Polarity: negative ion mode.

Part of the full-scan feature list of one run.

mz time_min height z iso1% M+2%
451.054 5.54 3.7e2 1 21 -
306.774 5.58 6.4e1 - - -
589.133 5.63 1.4e2 - - -
308.771 5.65 5.1e1 - - -
835.180 5.66 8.4e1 1 44 -
492.084 5.70 1.8e3 1 24 23
508.081 5.70 5.7e2 1 21 18
307.774 5.70 4.8e1 - - -
240.857 5.75 3.8e1 - - -
383.195 5.76 5.6e1 - - -
302.774 5.78 6.6e1 - - -
300.783 5.82 4.2e1 - - -
159.887 5.87 1.3e2 - - -
303.777 5.90 4.8e1 - - -
680.938 5.95 8.2e1 - - -
478.087 5.97 4.4e3 - - -
476.433 5.97 2.5e3 - - -
1009.116 5.97 2.1e3 1 45 80
1488.220 5.97 1.9e3 1 57 50
1487.222 5.97 1.1e3 - - -
953.198 5.97 8.5e2 - - -
603.975 5.97 7.4e2 1 27 51
601.974 5.97 5.6e2 - - -
480.098 5.97 5.5e2 - - -
556.054 5.97 4.4e2 - - -
602.974 5.97 4.4e2 - - -
597.973 5.97 3.7e2 1 22 79
975.178 5.97 3.5e2 1 46 55
477.477 5.97 3.3e2 - - -
1002.115 5.97 2.9e2 - - -
1006.109 5.97 2.5e2 1 53 -
1015.109 5.97 2.1e2 - - -
1155.003 5.97 2.1e2 - - -
1153.003 5.97 1.6e2 - - -
991.155 5.97 1.5e2 - - -
476.885 5.97 1.5e2 - - -
575.013 5.97 1.4e2 - - -
1111.042 5.97 1.4e2 1 58 106
1004.117 5.97 1.4e2 - - -
1152.003 5.97 1.3e2 - - -
